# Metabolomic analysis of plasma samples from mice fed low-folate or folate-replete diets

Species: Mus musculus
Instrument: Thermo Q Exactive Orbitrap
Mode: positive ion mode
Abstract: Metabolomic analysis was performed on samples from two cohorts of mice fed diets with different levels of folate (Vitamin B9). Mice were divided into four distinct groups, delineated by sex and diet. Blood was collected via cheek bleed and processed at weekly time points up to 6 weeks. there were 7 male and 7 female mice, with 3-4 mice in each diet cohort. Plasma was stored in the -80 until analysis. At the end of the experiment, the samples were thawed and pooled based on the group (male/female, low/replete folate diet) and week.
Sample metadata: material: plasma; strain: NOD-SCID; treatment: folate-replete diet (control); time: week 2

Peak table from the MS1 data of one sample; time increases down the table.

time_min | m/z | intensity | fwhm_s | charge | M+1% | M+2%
14.07 | 70.065 | 3.5e5 | 10 | - | - | -
14.07 | 175.180 | 3.0e5 | 17 | - | - | -
14.07 | 803.526 | 2.8e5 | 11 | - | - | -
14.07 | 975.136 | 1.9e5 | 19 | - | - | -
14.07 | 803.465 | 1.9e5 | 22 | - | - | -
14.07 | 235.057 | 1.8e5 | 18 | - | - | -
14.07 | 915.525 | 1.7e5 | 14 | - | - | -
14.07 | 175.106 | 1.4e5 | 16 | - | - | -
14.07 | 253.096 | 1.3e5 | 22 | - | - | -
14.07 | 918.259 | 1.2e5 | 13 | - | - | -
14.07 | 199.181 | 1.1e5 | 52 | - | - | -
14.07 | 185.135 | 1.0e5 | 19 | - | - | -
14.07 | 162.076 | 7.9e4 | 61 | - | - | -
14.09 | 371.212 | 5.9e5 | 13 | 1 | 16 | -
14.09 | 213.075 | 1.9e5 | 20 | - | - | -
14.09 | 219.109 | 1.3e5 | 19 | - | - | -
14.11 | 386.206 | 8.1e5 | 17 | 1 | 16 | -
14.11 | 179.090 | 2.9e5 | 19 | - | - | -
14.11 | 853.619 | 2.8e5 | 18 | - | - | -
14.11 | 184.130 | 2.2e5 | 23 | - | - | -
14.11 | 758.773 | 1.5e5 | 18 | - | - | -
14.11 | 259.075 | 1.2e5 | 22 | - | - | -
14.11 | 415.176 | 1.0e5 | 13 | - | - | -
14.11 | 241.065 | 9.9e4 | 17 | - | - | -
14.11 | 359.238 | 8.6e4 | 14 | - | - | -
14.11 | 114.103 | 8.3e4 | 16 | - | - | -
14.11 | 915.858 | 7.7e4 | 6 | - | - | -
14.11 | 131.129 | 7.6e4 | 19 | - | - | -
14.13 | 116.071 | 6.2e5 | 22 | - | - | -
14.13 | 349.230 | 2.7e5 | 12 | - | - | -
14.13 | 138.105 | 1.9e5 | 19 | - | - | -
14.13 | 910.596 | 1.5e5 | 11 | - | - | -
14.13 | 185.136 | 1.1e5 | 19 | - | - | -
14.15 | 219.083 | 9.1e5 | 20 | 1 | 7 | -
14.15 | 175.112 | 6.5e5 | 19 | - | - | -
14.15 | 915.724 | 3.1e5 | 20 | - | - | -
14.15 | 393.194 | 2.2e5 | 16 | - | - | -
14.15 | 381.220 | 2.1e5 | 13 | - | - | -
14.15 | 915.592 | 1.7e5 | 14 | - | - | -
14.15 | 975.567 | 1.5e5 | 24 | - | - | -
14.15 | 229.091 | 1.4e5 | 20 | - | - | -
14.15 | 396.214 | 1.3e5 | 18 | - | - | -
14.15 | 853.807 | 1.3e5 | 10 | - | - | -
14.15 | 180.074 | 1.2e5 | 16 | - | - | -
14.15 | 175.099 | 9.5e4 | 7 | - | - | -
14.15 | 175.142 | 8.9e4 | 10 | - | - | -
14.15 | 384.221 | 8.3e4 | 279 | - | - | -
14.17 | 70.065 | 3.9e5 | 13 | - | - | -
14.17 | 175.057 | 3.2e5 | 11 | - | - | -
14.17 | 910.328 | 3.1e5 | 19 | - | - | -
14.17 | 175.129 | 2.9e5 | 23 | - | - | -
14.17 | 167.104 | 2.4e5 | 18 | - | - | -
14.17 | 238.115 | 1.9e5 | 16 | - | - | -
14.17 | 975.490 | 1.6e5 | 10 | - | - | -
14.17 | 803.409 | 1.6e5 | 12 | - | - | -
14.17 | 331.002 | 7.7e4 | 35 | - | - | -
14.19 | 184.124 | 8.5e5 | 22 | - | - | -
14.19 | 207.109 | 3.2e5 | 20 | - | - | -
14.19 | 844.848 | 1.1e5 | 16 | - | - | -
14.19 | 254.092 | 1.0e5 | 20 | - | - | -
14.19 | 237.081 | 8.3e4 | 22 | - | - | -
14.21 | 853.367 | 1.8e5 | 11 | - | - | -
14.21 | 175.091 | 1.2e5 | 12 | - | - | -
14.21 | 853.682 | 1.2e5 | 10 | - | - | -
14.21 | 75.075 | 7.9e4 | 14 | - | - | -
14.21 | 931.290 | 7.7e4 | 15 | - | - | -
14.23 | 175.059 | 1.8e5 | 6 | - | - | -
14.29 | 975.068 | 1.0e5 | 10 | - | - | -
14.31 | 845.248 | 9.8e4 | 16 | - | - | -
14.42 | 70.065 | 1.2e5 | 13 | - | - | -
14.42 | 975.131 | 7.5e4 | 7 | - | - | -
14.52 | 853.305 | 8.7e4 | 15 | - | - | -
14.54 | 803.647 | 9.4e4 | 16 | - | - | -
14.54 | 803.348 | 8.7e4 | 9 | - | - | -
14.54 | 910.261 | 8.1e4 | 10 | - | - | -
14.54 | 769.104 | 8.1e4 | 15 | - | - | -
14.58 | 189.135 | 9.4e5 | 20 | - | - | -
14.74 | 616.175 | 2.7e5 | 91 | - | - | -
14.78 | 853.495 | 1.0e5 | 7 | - | - | -
14.84 | 673.229 | 3.5e5 | 123 | - | - | -
14.84 | 617.178 | 9.9e4 | 90 | - | - | -
14.96 | 290.087 | 1.3e5 | 108 | - | - | -
15.03 | 220.925 | 8.5e4 | 203 | - | - | -
15.05 | 674.231 | 1.1e5 | 83 | - | - | -
15.07 | 142.948 | 8.7e4 | 200 | - | - | -
15.13 | 138.055 | 2.1e5 | 107 | - | - | -
15.31 | 180.898 | 7.9e4 | 7 | - | - | -
15.33 | 212.176 | 8.2e4 | 41 | - | - | -
15.41 | 391.960 | 1.2e5 | 163 | - | - | -
15.49 | 212.084 | 2.0e5 | 51 | - | - | -
15.51 | 396.915 | 1.5e5 | 175 | - | - | -
15.51 | 97.991 | 1.3e5 | 238 | - | - | -
15.55 | 164.067 | 8.7e4 | 209 | - | - | -
15.70 | 162.076 | 8.4e4 | 193 | - | - | -
15.78 | 212.104 | 1.8e5 | 39 | - | - | -
15.78 | 277.199 | 9.1e4 | 100 | - | - | -
15.80 | 337.899 | 2.0e5 | 19 | - | - | -
15.80 | 311.945 | 1.1e5 | 181 | - | - | -
15.82 | 257.933 | 7.0e5 | 18 | - | - | -
15.82 | 262.888 | 5.0e5 | 18 | - | - | -
15.82 | 342.854 | 1.1e5 | 13 | - | - | -
15.82 | 171.138 | 1.0e5 | 152 | - | - | -
15.82 | 306.852 | 9.0e4 | 22 | - | - | -
15.84 | 284.870 | 2.4e5 | 19 | - | - | -
15.84 | 215.016 | 8.9e4 | 111 | - | - | -
15.84 | 142.086 | 7.7e4 | 124 | - | - | -
15.86 | 212.104 | 2.4e5 | 90 | - | - | -
15.96 | 217.107 | 1.0e5 | 166 | - | - | -
16.00 | 212.106 | 2.3e5 | 11 | - | - | -
16.00 | 212.081 | 9.2e4 | 10 | - | - | -
16.04 | 776.540 | 7.8e4 | 11 | - | - | -
16.10 | 145.986 | 9.0e4 | 151 | - | - | -
16.16 | 189.113 | 9.7e4 | 164 | - | - | -
16.18 | 104.071 | 4.1e5 | 146 | - | - | -
16.22 | 130.159 | 8.4e4 | 169 | - | - | -
16.24 | 230.140 | 2.7e5 | 180 | - | - | -
16.28 | 400.244 | 1.4e5 | 214 | - | - | -
16.28 | 261.121 | 1.2e5 | 147 | - | - | -
16.30 | 274.932 | 1.2e5 | 94 | - | - | -
16.30 | 212.081 | 1.2e5 | 24 | - | - | -
16.30 | 400.887 | 1.0e5 | 189 | - | - | -
16.30 | 318.938 | 9.5e4 | 141 | - | - | -
16.32 | 212.085 | 2.5e5 | 98 | - | - | -
16.32 | 165.088 | 1.8e5 | 161 | - | - | -
16.32 | 172.116 | 1.3e5 | 177 | - | - | -
16.32 | 212.013 | 1.1e5 | 78 | - | - | -
16.32 | 674.230 | 8.7e4 | 27 | - | - | -
16.36 | 226.180 | 8.2e4 | 162 | - | - | -
16.38 | 352.909 | 8.0e4 | 90 | - | - | -
16.42 | 251.000 | 7.7e4 | 134 | - | - | -
16.44 | 139.018 | 9.3e4 | 251 | - | - | -
16.47 | 118.086 | 9.5e5 | 89 | - | - | -
16.49 | 322.910 | 9.8e4 | 179 | - | - | -
16.51 | 304.899 | 1.3e5 | 186 | - | - | -
16.59 | 212.081 | 9.8e4 | 19 | - | - | -
16.63 | 239.139 | 4.2e5 | 187 | - | - | -
16.63 | 212.178 | 1.3e5 | 63 | - | - | -
16.63 | 759.570 | 9.1e4 | 9 | - | - | -
16.65 | 156.077 | 4.5e5 | 158 | - | - | -
16.65 | 351.937 | 1.3e5 | 135 | - | - | -
16.69 | 168.069 | 3.0e5 | 81 | - | - | -
16.71 | 352.921 | 1.0e5 | 143 | - | - | -
16.71 | 452.880 | 1.0e5 | 85 | - | - | -
16.81 | 218.936 | 8.0e4 | 172 | - | - | -
16.83 | 382.876 | 1.3e5 | 185 | - | - | -
16.87 | 212.014 | 1.1e5 | 64 | - | - | -
16.91 | 193.095 | 2.1e5 | 105 | - | - | -
16.93 | 235.913 | 1.7e5 | 138 | - | - | -
16.93 | 142.086 | 8.0e4 | 55 | - | - | -
16.99 | 241.155 | 1.2e5 | 140 | - | - | -
17.01 | 118.086 | 9.7e5 | 23 | - | - | -
17.01 | 125.071 | 6.2e5 | 185 | - | - | -
17.01 | 194.085 | 2.9e5 | 143 | - | - | -
17.01 | 252.049 | 1.6e5 | 108 | - | - | -
17.01 | 278.903 | 9.4e4 | 172 | - | - | -
17.03 | 139.050 | 1.2e5 | 147 | - | - | -
17.03 | 198.001 | 9.8e4 | 142 | - | - | -
17.09 | 213.094 | 1.7e5 | 18 | - | - | -
17.09 | 113.071 | 8.7e4 | 169 | - | - | -
17.13 | 125.107 | 8.2e4 | 134 | - | - | -
17.15 | 276.196 | 3.6e5 | 188 | - | - | -
17.15 | 212.087 | 2.4e5 | 38 | - | - | -
17.15 | 173.117 | 1.0e5 | 157 | - | - | -
17.17 | 212.085 | 2.6e5 | 74 | - | - | -
17.17 | 212.012 | 1.1e5 | 11 | - | - | -
17.28 | 109.101 | 1.5e5 | 148 | - | - | -
17.28 | 186.124 | 1.4e5 | 136 | - | - | -
17.28 | 257.149 | 1.2e5 | 153 | - | - | -
17.34 | 251.054 | 1.6e5 | 81 | - | - | -
17.36 | 155.107 | 2.4e5 | 164 | - | - | -
17.36 | 374.903 | 2.1e5 | 89 | - | - | -
17.36 | 143.040 | 1.8e5 | 143 | - | - | -
17.36 | 173.154 | 1.5e5 | 447 | - | - | -
17.36 | 162.929 | 1.4e5 | 86 | - | - | -
17.36 | 375.937 | 1.0e5 | 172 | - | - | -
17.36 | 199.169 | 7.9e4 | 182 | - | - | -
17.40 | 445.164 | 2.3e5 | 72 | - | - | -
17.40 | 212.081 | 1.1e5 | 28 | - | - | -
17.40 | 212.176 | 1.1e5 | 46 | - | - | -
17.42 | 172.133 | 7.0e5 | 160 | - | - | -
17.42 | 214.099 | 3.0e5 | 148 | - | - | -
17.42 | 212.106 | 2.8e5 | 96 | - | - | -
17.42 | 194.118 | 2.3e5 | 164 | - | - | -
17.42 | 233.915 | 2.0e5 | 140 | - | - | -
17.42 | 213.094 | 1.9e5 | 22 | - | - | -
17.42 | 438.841 | 8.9e4 | 46 | - | - | -
17.42 | 240.142 | 7.7e4 | 135 | - | - | -
17.42 | 178.123 | 7.7e4 | 29 | - | - | -
17.42 | 136.062 | 7.6e4 | 214 | - | - | -
17.42 | 136.950 | 7.6e4 | 51 | - | - | -
17.44 | 154.044 | 1.0e5 | 142 | - | - | -
17.44 | 274.944 | 8.8e4 | 124 | - | - | -
17.44 | 233.967 | 8.2e4 | 156 | - | - | -
17.48 | 290.269 | 1.5e5 | 151 | - | - | -
17.50 | 111.055 | 1.2e5 | 154 | - | - | -
17.50 | 212.109 | 1.1e5 | 38 | - | - | -
17.50 | 207.124 | 7.9e4 | 56 | - | - | -
17.52 | 126.103 | 2.4e5 | 155 | - | - | -
17.54 | 168.138 | 1.7e5 | 150 | - | - | -
17.54 | 150.027 | 1.5e5 | 331 | - | - | -
17.54 | 128.071 | 9.7e4 | 267 | - | - | -
17.54 | 244.933 | 8.6e4 | 113 | - | - | -
17.54 | 297.960 | 8.2e4 | 84 | - | - | -
17.56 | 164.930 | 1.5e5 | 49 | - | - | -
17.56 | 215.094 | 1.5e5 | 136 | - | - | -
17.58 | 163.075 | 7.5e4 | 181 | - | - | -
17.60 | 236.073 | 3.0e5 | 133 | - | - | -
17.60 | 202.922 | 2.8e5 | 32 | - | - | -
17.60 | 186.944 | 1.8e5 | 44 | - | - | -
17.60 | 296.926 | 1.1e5 | 27 | - | - | -
17.60 | 74.096 | 1.0e5 | 151 | - | - | -
17.60 | 186.912 | 9.8e4 | 23 | - | - | -
17.60 | 212.081 | 9.6e4 | 9 | - | - | -
17.60 | 266.915 | 8.7e4 | 40 | - | - | -
17.60 | 203.053 | 7.7e4 | 45 | - | - | -
17.62 | 268.893 | 1.4e5 | 13 | - | - | -
17.62 | 250.892 | 1.3e5 | 18 | - | - | -
17.62 | 226.937 | 1.1e5 | 10 | - | - | -
17.62 | 202.934 | 9.1e4 | 29 | - | - | -
17.64 | 405.199 | 3.3e5 | 109 | - | - | -
17.64 | 290.884 | 1.7e5 | 11 | - | - | -
17.64 | 308.886 | 1.1e5 | 8 | - | - | -
17.66 | 226.904 | 1.0e5 | 7 | - | - | -
17.66 | 292.908 | 9.1e4 | 13 | - | - | -
17.66 | 374.857 | 8.5e4 | 6 | - | - | -
17.68 | 235.080 | 4.9e5 | 123 | - | - | -
17.68 | 356.856 | 7.6e4 | 8 | - | - | -
17.74 | 327.008 | 2.1e5 | 318 | - | - | -
17.74 | 250.178 | 1.1e5 | 28 | - | - | -
17.74 | 228.007 | 8.8e4 | 11 | - | - | -
17.76 | 146.980 | 8.3e5 | 195 | - | - | -
17.76 | 203.223 | 2.9e5 | 32 | - | - | -
17.80 | 329.005 | 2.4e5 | 189 | - | - | -
17.80 | 208.191 | 9.2e4 | 175 | - | - | -
17.82 | 89.060 | 9.6e5 | 277 | - | - | -
17.82 | 128.947 | 8.3e5 | 7 | - | - | -
17.84 | 296.051 | 4.6e5 | 29 | - | - | -
17.84 | 180.964 | 1.5e5 | 11 | - | - | -
17.84 | 123.055 | 1.4e5 | 210 | - | - | -
17.86 | 169.949 | 3.3e5 | 21 | - | - | -
17.86 | 765.740 | 3.1e5 | 14 | - | - | -
17.86 | 84.963 | 2.6e5 | 7 | - | - | -
17.86 | 297.921 | 1.7e5 | 20 | - | - | -
17.86 | 103.955 | 1.5e5 | 155 | - | - | -
17.88 | 319.903 | 3.4e5 | 16 | - | - | -
17.88 | 517.864 | 1.7e5 | 15 | - | - | -
17.90 | 572.805 | 6.5e5 | 14 | - | - | -
17.90 | 643.838 | 6.2e5 | 17 | - | - | -
17.90 | 274.898 | 5.7e5 | 20 | - | - | -
17.90 | 853.792 | 5.3e5 | 9 | - | - | -
17.90 | 128.943 | 5.2e5 | 10 | - | - | -
17.90 | 917.765 | 5.2e5 | 16 | - | - | -
17.90 | 811.801 | 4.1e5 | 15 | - | - | -
17.90 | 593.831 | 3.9e5 | 12 | - | - | -
17.90 | 610.864 | 3.8e5 | 14 | - | - | -
17.90 | 866.726 | 3.5e5 | 7 | - | - | -
17.90 | 910.722 | 3.4e5 | 9 | - | - | -
17.90 | 939.747 | 2.9e5 | 16 | - | - | -
17.90 | 274.788 | 2.9e5 | 12 | - | - | -
17.90 | 234.822 | 2.6e5 | 8 | - | - | -
17.90 | 624.329 | 2.6e5 | 9 | - | - | -
17.90 | 941.716 | 1.8e5 | 10 | - | - | -
17.90 | 647.783 | 1.5e5 | 8 | - | - | -
17.91 | 488.839 | 7.7e5 | 15 | - | - | -
17.91 | 656.801 | 7.0e5 | 13 | - | - | -
17.91 | 234.905 | 6.0e5 | 21 | - | - | -
17.91 | 870.701 | 4.5e5 | 13 | - | - | -
17.91 | 813.774 | 4.4e5 | 16 | - | - | -
17.91 | 128.970 | 4.3e5 | 8 | - | - | -
17.91 | 740.782 | 4.1e5 | 13 | - | - | -
17.91 | 824.764 | 4.0e5 | 9 | - | - | -
17.91 | 128.965 | 3.8e5 | 20 | - | - | -
17.91 | 817.719 | 3.6e5 | 13 | - | - | -
17.91 | 660.778 | 3.1e5 | 14 | - | - | -
17.91 | 778.828 | 2.9e5 | 16 | - | - | -
17.91 | 888.738 | 2.9e5 | 17 | - | - | -
17.91 | 637.795 | 2.8e5 | 15 | - | - | -
17.91 | 317.916 | 2.8e5 | 12 | - | - | -
17.91 | 551.340 | 2.4e5 | 12 | - | - | -
17.91 | 907.776 | 2.3e5 | 17 | - | - | -
17.91 | 613.338 | 2.2e5 | 8 | - | - | -
17.91 | 655.330 | 2.2e5 | 14 | - | - | -
17.91 | 834.285 | 1.9e5 | 13 | - | - | -
17.91 | 340.714 | 1.2e5 | 5 | - | - | -
17.93 | 928.757 | 9.2e5 | 13 | - | - | -
17.93 | 884.792 | 9.1e5 | 14 | - | - | -
17.93 | 826.738 | 8.0e5 | 14 | - | - | -
17.93 | 678.768 | 7.4e5 | 16 | - | - | -
17.93 | 731.751 | 7.2e5 | 9 | - | - | -
17.93 | 791.792 | 7.0e5 | 13 | - | - | -
17.93 | 990.757 | 5.0e5 | 13 | - | - | -
17.93 | 886.764 | 4.9e5 | 15 | - | - | -
17.93 | 950.737 | 4.3e5 | 14 | - | - | -
17.93 | 526.831 | 4.1e5 | 13 | - | - | -
17.93 | 542.322 | 3.8e5 | 12 | - | - | -
17.93 | 897.756 | 3.8e5 | 17 | - | - | -
17.93 | 751.772 | 3.6e5 | 13 | - | - | -
17.93 | 593.330 | 2.8e5 | 13 | - | - | -
17.93 | 540.348 | 2.8e5 | 6 | - | - | -
17.93 | 937.776 | 2.8e5 | 14 | - | - | -
17.93 | 73.196 | 2.7e5 | 14 | - | - | -
17.93 | 976.666 | 2.6e5 | 20 | - | - | -
17.93 | 248.931 | 2.5e5 | 13 | - | - | -
17.93 | 717.831 | 2.4e5 | 15 | - | - | -
17.93 | 213.036 | 2.4e5 | 23 | - | - | -
17.93 | 72.758 | 1.5e5 | 10 | - | - | -
17.95 | 497.855 | 8.6e5 | 13 | - | - | -
17.95 | 727.819 | 8.3e5 | 8 | - | - | -
17.95 | 685.827 | 7.9e5 | 9 | - | - | -
17.95 | 696.819 | 7.3e5 | 14 | - | - | -
17.95 | 213.110 | 7.0e5 | 20 | - | - | -
17.95 | 477.846 | 6.7e5 | 14 | - | - | -
17.95 | 968.775 | 6.7e5 | 15 | - | - | -
17.95 | 645.810 | 6.4e5 | 13 | - | - | -
17.95 | 833.784 | 6.1e5 | 14 | - | - | -
17.95 | 784.735 | 5.1e5 | 14 | - | - | -
17.95 | 932.703 | 4.9e5 | 14 | - | - | -
17.95 | 455.864 | 4.8e5 | 12 | - | - | -
17.95 | 875.775 | 4.6e5 | 15 | - | - | -
17.95 | 667.792 | 4.5e5 | 16 | - | - | -
17.95 | 360.878 | 4.3e5 | 13 | - | - | -
17.95 | 864.783 | 4.0e5 | 15 | - | - | -
17.95 | 959.755 | 3.6e5 | 12 | - | - | -
17.95 | 413.873 | 3.0e5 | 8 | - | - | -
17.95 | 152.128 | 2.7e5 | 521 | - | - | -
17.95 | 606.294 | 2.7e5 | 14 | - | - | -
17.95 | 795.738 | 2.4e5 | 20 | - | - | -
17.95 | 467.343 | 2.3e5 | 10 | - | - | -
17.95 | 781.302 | 2.3e5 | 14 | - | - | -
17.95 | 235.128 | 2.1e5 | 18 | - | - | -
17.95 | 140.972 | 2.1e5 | 16 | - | - | -
17.95 | 116.071 | 1.4e5 | 33 | - | - | -
17.95 | 73.195 | 1.3e5 | 14 | - | - | -
17.97 | 550.838 | 9.9e5 | 14 | - | - | -
17.97 | 171.099 | 8.6e5 | 18 | - | - | -
17.97 | 800.810 | 8.5e5 | 15 | - | - | -
17.97 | 718.801 | 7.7e5 | 12 | - | - | -
17.97 | 583.810 | 7.6e5 | 14 | - | - | -
17.97 | 464.857 | 7.4e5 | 13 | - | - | -
17.97 | 749.800 | 6.7e5 | 13 | - | - | -
17.97 | 687.800 | 6.6e5 | 13 | - | - | -
17.97 | 948.765 | 4.7e5 | 10 | - | - | -
17.97 | 802.783 | 4.6e5 | 12 | - | - | -
17.97 | 447.347 | 3.8e5 | 12 | - | - | -
17.97 | 771.782 | 3.7e5 | 17 | - | - | -
17.97 | 762.763 | 3.6e5 | 12 | - | - | -
17.97 | 866.757 | 3.5e5 | 15 | - | - | -
17.97 | 848.719 | 3.2e5 | 16 | - | - | -
17.97 | 292.921 | 3.1e5 | 16 | - | - | -
17.97 | 689.772 | 2.9e5 | 10 | - | - | -
17.97 | 504.849 | 2.6e5 | 12 | - | - | -
17.97 | 970.745 | 2.4e5 | 5 | - | - | -
17.97 | 102.974 | 2.2e5 | 7 | - | - | -
17.97 | 168.939 | 1.9e5 | 12 | - | - | -
17.97 | 253.059 | 1.4e5 | 30 | - | - | -
17.97 | 70.754 | 1.4e5 | 10 | - | - | -
17.99 | 526.883 | 1.0e6 | 17 | - | - | -
17.99 | 594.802 | 8.1e5 | 15 | - | - | -
17.99 | 487.842 | 6.5e5 | 16 | - | - | -
17.99 | 234.930 | 6.3e5 | 18 | - | - | -
17.99 | 528.856 | 6.0e5 | 12 | - | - | -
17.99 | 780.801 | 6.0e5 | 13 | - | - | -
17.99 | 954.682 | 5.2e5 | 14 | - | - | -
17.99 | 694.846 | 4.9e5 | 14 | - | - | -
17.99 | 709.782 | 4.6e5 | 14 | - | - | -
17.99 | 855.764 | 4.2e5 | 12 | - | - | -
17.99 | 674.836 | 3.8e5 | 13 | - | - | -
17.99 | 822.740 | 3.8e5 | 13 | - | - | -
17.99 | 256.059 | 3.6e5 | 29 | - | - | -
17.99 | 593.806 | 3.0e5 | 16 | - | - | -
17.99 | 837.725 | 2.7e5 | 12 | - | - | -
17.99 | 758.818 | 2.6e5 | 15 | - | - | -
17.99 | 320.904 | 2.5e5 | 16 | - | - | -
17.99 | 835.755 | 2.5e5 | 12 | - | - | -
17.99 | 659.275 | 1.5e5 | 10 | - | - | -
17.99 | 75.200 | 1.3e5 | 10 | - | - | -
18.01 | 466.856 | 9.5e5 | 13 | - | - | -
18.01 | 612.837 | 9.4e5 | 15 | - | - | -
18.01 | 342.886 | 9.0e5 | 17 | - | - | -
18.01 | 128.961 | 7.6e5 | 18 | - | - | -
18.01 | 179.065 | 6.3e5 | 22 | - | - | -
18.01 | 601.847 | 5.3e5 | 14 | - | - | -
18.01 | 769.810 | 5.2e5 | 16 | - | - | -
18.01 | 559.855 | 3.8e5 | 16 | - | - | -
18.01 | 677.812 | 2.8e5 | 17 | - | - | -
18.01 | 413.266 | 2.5e5 | 23 | - | - | -
18.01 | 582.339 | 2.4e5 | 13 | - | - | -
18.01 | 404.886 | 2.4e5 | 16 | - | - | -
18.01 | 170.950 | 2.3e5 | 21 | - | - | -
18.01 | 131.107 | 2.3e5 | 515 | - | - | -
18.01 | 234.824 | 2.2e5 | 8 | - | - | -
18.01 | 274.791 | 2.1e5 | 12 | - | - | -
18.01 | 136.022 | 1.9e5 | 207 | - | - | -
18.01 | 362.023 | 1.6e5 | 30 | - | - | -
18.03 | 73.065 | 9.8e5 | 355 | - | - | -
18.03 | 729.792 | 5.5e5 | 9 | - | - | -
18.03 | 128.944 | 5.3e5 | 22 | - | - | -
18.03 | 274.935 | 3.1e5 | 20 | - | - | -
18.03 | 520.339 | 3.1e5 | 15 | - | - | -
18.03 | 169.980 | 2.9e5 | 22 | - | - | -
